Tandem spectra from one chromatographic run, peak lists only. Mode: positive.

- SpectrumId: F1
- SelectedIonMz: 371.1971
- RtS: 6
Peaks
59.0627 67
88.1132 2
111.0455 4
129.0538 9
147.0639 3
181.0888 3
222.9286 2
249.0243 4
259.1899 4
266.9940 3
268.9706 13
353.3198 4
354.2735 4
371.1969 100
//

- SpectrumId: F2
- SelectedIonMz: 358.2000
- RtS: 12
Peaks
152.0601 2
229.0372 3
256.9611 37
313.1391 3
341.0885 100
341.1803 2
341.2640 3
358.1966 16
//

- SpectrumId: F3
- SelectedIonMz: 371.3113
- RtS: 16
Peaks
59.0620 100
88.1101 2
111.0440 3
129.0522 9
147.0630 2
166.9487 3
241.1755 4
259.1866 4
268.9740 8
353.2451 2
354.3640 3
355.1051 6
371.3119 21
//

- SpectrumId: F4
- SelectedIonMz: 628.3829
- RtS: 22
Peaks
89.0592 10
133.0839 19
177.1091 10
239.1447 6
283.1709 6
327.1962 5
331.1715 5
371.2231 5
375.1956 4
415.2490 5
611.3479 50
611.8510 13
619.8608 100
620.3613 28
//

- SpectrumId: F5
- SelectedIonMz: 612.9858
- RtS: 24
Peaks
120.9658 6
186.9933 5
202.9697 24
268.9950 18
284.9712 63
299.0023 6
301.1396 13
335.1231 55
366.9712 9
433.0049 14
448.9789 62
515.0094 11
530.9820 42
612.9881 100
//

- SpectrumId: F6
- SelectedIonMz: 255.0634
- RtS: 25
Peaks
104.9919 28
149.1290 16
172.9752 21
181.0835 17
186.9964 28
194.1152 21
195.0197 24
195.1153 27
195.1398 29
223.0877 20
223.1320 20
237.1433 50
237.1842 16
255.0621 100
//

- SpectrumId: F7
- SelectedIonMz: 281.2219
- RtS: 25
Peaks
81.0719 3
123.1169 14
142.0850 2
149.0230 23
150.0264 36
151.0282 40
205.0873 3
206.0901 2
207.0921 8
208.1331 28
239.1545 2
249.1152 2
264.1922 3
281.2227 100
//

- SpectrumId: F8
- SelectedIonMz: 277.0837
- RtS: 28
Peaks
98.9765 4
115.0373 5
142.1538 3
157.0491 20
168.1119 6
196.1022 4
203.0909 9
210.1230 4
228.1322 7
231.0868 3
235.1624 4
235.1794 5
242.1841 8
277.0853 100
//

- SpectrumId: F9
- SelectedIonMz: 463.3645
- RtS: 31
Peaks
88.1133 62
376.2603 12
463.3639 100
//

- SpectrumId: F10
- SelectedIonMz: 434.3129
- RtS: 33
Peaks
59.0630 16
119.0852 3
120.0887 2
135.0802 1
136.0825 1
376.2597 3
389.1869 1
416.2167 1
417.2174 13
434.3118 100
//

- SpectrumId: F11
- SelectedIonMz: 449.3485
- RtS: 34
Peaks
74.0977 13
302.1861 1
376.2603 11
432.1983 1
449.3491 100
//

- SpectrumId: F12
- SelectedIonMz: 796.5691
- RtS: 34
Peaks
376.2570 32
409.1631 94
410.1666 91
421.3182 100
796.5694 13
//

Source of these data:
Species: Mus musculus
Material: macrophages
Genotype: wild type
Method: QTOF positive mode
Treatment: palmitate + oleate
Project: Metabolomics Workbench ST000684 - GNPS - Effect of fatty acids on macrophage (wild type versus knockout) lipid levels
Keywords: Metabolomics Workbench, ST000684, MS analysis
